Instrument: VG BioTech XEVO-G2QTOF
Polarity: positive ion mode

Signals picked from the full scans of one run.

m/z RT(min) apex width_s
810.340 4.89 7.7e2 1
329.247 4.89 6.1e2 2
537.247 4.89 5.5e2 1
601.335 4.89 5.5e2 2
461.218 4.89 4.9e2 1
625.274 4.89 5.2e2 1
497.182 4.90 1.2e3 1
585.238 4.90 5.8e2 1
610.291 4.90 1.1e3 1
235.169 4.90 1.0e3 3
810.349 4.90 1.4e3 2
787.310 4.90 6.8e2 3
868.383 4.90 7.1e2 1
609.292 4.91 1.6e3 2
301.179 4.91 6.0e2 3
461.225 4.91 6.6e2 1
425.314 4.91 6.5e2 1
425.163 4.91 6.2e2 3
567.228 4.91 9.7e2 2
469.259 4.91 6.6e2 2
811.365 4.91 5.1e2 1
868.376 4.91 9.1e2 2
549.219 4.92 1.1e3 2
547.201 4.92 9.2e2 2
467.232 4.92 7.4e2 3
345.245 4.92 8.6e2 1
522.213 4.92 5.4e2 3
567.221 4.92 1.1e3 1
549.211 4.92 9.7e2 1
437.266 4.92 5.3e2 1
405.278 4.93 1.2e3 2
610.284 4.93 5.6e2 2
449.229 4.93 5.0e2 4
407.294 4.93 1.3e3 3
565.211 4.93 8.1e2 3
1194.553 4.93 5.8e2 1
585.245 4.93 6.9e2 1
451.249 4.93 5.8e2 3
782.385 4.93 1.2e3 1
989.500 4.93 8.4e2 2
443.322 4.93 8.4e2 1
163.037 4.93 5.1e2 1
467.240 4.94 1.1e3 1
1031.492 4.94 7.6e2 1
547.195 4.94 7.1e2 1
515.300 4.94 5.8e2 2
311.236 4.94 5.9e2 5
827.442 4.94 5.5e2 1
328.236 4.94 5.2e2 2
467.230 4.94 1.3e3 1
127.039 4.94 8.2e2 10
487.273 4.94 6.2e2 2
703.344 4.94 5.5e2 1
443.314 4.94 1.1e3 1
187.061 4.94 6.7e2 2
437.271 4.94 5.7e2 0
455.277 4.94 1.5e3 3
1193.598 4.94 6.4e2 2
609.288 4.95 7.5e2 1
201.163 4.95 1.2e3 6
721.342 4.95 8.6e2 3
163.040 4.95 6.0e2 1
426.315 4.95 5.1e2 3
549.210 4.95 6.9e2 1
426.307 4.95 4.8e2 4
311.240 4.95 7.2e2 1
1193.554 4.95 1.2e3 1
443.321 4.95 6.7e2 1
515.308 4.95 5.9e2 1
219.174 4.95 9.9e2 5
453.263 4.95 4.9e2 1
359.187 4.96 5.6e2 1
467.232 4.96 9.8e2 1
314.137 4.96 6.3e2 3
158.002 4.96 4.9e2 4
187.059 4.96 6.5e2 1
145.049 4.96 4.9e2 1
459.300 4.96 5.7e2 1
425.314 4.97 6.8e2 1
551.231 4.97 5.8e2 4
365.136 4.97 6.4e2 1
792.346 4.97 4.8e2 2
1467.728 4.98 1.4e3 1
567.233 4.98 6.9e2 2
577.304 4.98 5.0e2 1
205.070 4.98 1.4e3 4
170.088 4.98 5.5e2 2
367.127 4.98 5.3e2 1
645.362 4.98 8.5e2 3
354.190 4.98 5.6e2 2
645.370 4.99 8.5e2 2
1247.560 4.99 1.6e3 2
812.364 4.99 7.5e2 1
295.135 4.99 6.9e2 2
807.418 4.99 6.5e2 3
125.059 4.99 5.9e2 2
1082.501 4.99 4.9e2 1
1468.722 4.99 1.4e3 2
812.350 4.99 1.3e3 2
405.279 4.99 1.2e3 3
825.424 4.99 9.8e2 2
464.208 4.99 5.9e2 2
1248.564 4.99 1.2e3 2
421.187 4.99 8.7e2 3
123.080 4.99 6.2e2 3
437.272 4.99 4.9e2 1
345.243 4.99 1.4e3 4
285.630 4.99 1.4e3 3
280.637 4.99 8.6e2 2
122.026 4.99 7.3e2 2
455.283 4.99 7.0e2 1
789.414 4.99 5.9e2 2
187.061 5.00 9.4e2 5
309.221 5.00 7.8e2 4
328.235 5.00 5.6e2 3
299.169 5.00 5.4e2 1
576.302 5.00 1.1e3 3
125.096 5.00 9.9e2 4
294.635 5.00 1.2e3 3
535.238 5.00 1.1e3 3
286.129 5.00 6.9e2 3
1468.741 5.00 6.2e2 1
826.428 5.00 5.0e2 3
609.290 5.01 5.6e2 1
251.181 5.01 6.3e2 2
1407.630 5.01 4.9e2 2
517.324 5.01 6.1e2 1
309.218 5.01 5.5e2 1
441.195 5.01 5.1e2 1
405.275 5.01 1.3e3 2
203.179 5.01 1.0e3 3
825.435 5.01 7.4e2 2
424.294 5.01 6.8e2 4
549.220 5.01 5.4e2 1
1407.674 5.02 1.1e3 2
756.344 5.02 7.6e2 1
458.299 5.02 1.0e3 1
735.316 5.02 6.9e2 1
455.263 5.02 5.2e2 1
724.364 5.02 9.1e2 2
705.351 5.02 7.7e2 2
440.287 5.02 6.9e2 3
221.190 5.03 1.1e3 3
567.234 5.03 1.5e3 2
661.404 5.03 6.7e2 1
756.327 5.03 6.6e2 1
765.362 5.03 6.1e2 1
687.338 5.03 5.0e2 2
810.354 5.03 1.1e3 1
735.319 5.03 7.4e2 0
439.211 5.03 6.5e2 1
800.395 5.03 6.1e2 1
557.375 5.03 5.0e2 1
403.263 5.03 5.3e2 2
784.385 5.03 8.0e2 1
723.341 5.03 7.5e2 1
405.280 5.04 8.8e2 1
1029.497 5.04 5.7e2 1
783.406 5.04 5.2e2 1
379.337 5.04 1.5e3 2
187.060 5.04 5.2e2 1
557.390 5.04 5.0e2 1
517.315 5.04 9.0e2 3
251.179 5.04 5.0e2 2
313.253 5.04 1.6e3 1
665.417 5.04 8.8e2 2
534.221 5.04 8.6e2 1
661.385 5.04 7.0e2 2
455.272 5.04 8.1e2 1
439.190 5.04 6.4e2 0
253.193 5.04 6.1e2 1
643.379 5.04 5.0e2 2
606.262 5.05 1.3e3 1
395.331 5.05 1.2e3 3
255.211 5.05 1.4e3 4
313.249 5.05 1.2e3 1
823.450 5.05 7.7e2 3
557.371 5.05 5.1e2 1
359.189 5.05 9.3e2 1
626.293 5.05 6.5e2 1
377.321 5.05 5.6e2 1
295.244 5.05 5.4e2 1
645.372 5.06 5.1e2 1
609.279 5.06 4.8e2 1
534.226 5.06 1.1e3 2
405.277 5.06 9.4e2 1
755.342 5.06 9.1e2 1
574.291 5.06 5.3e2 1
665.411 5.06 1.2e3 2
439.279 5.06 8.4e2 2
723.349 5.06 6.2e2 1
592.288 5.06 1.4e3 3
551.234 5.06 1.1e3 4
459.309 5.07 1.7e3 4
395.326 5.07 7.4e2 2
438.188 5.07 6.8e2 1
442.304 5.07 7.3e2 1
460.312 5.07 5.1e2 3
567.223 5.07 1.3e3 1
592.307 5.07 8.3e2 1
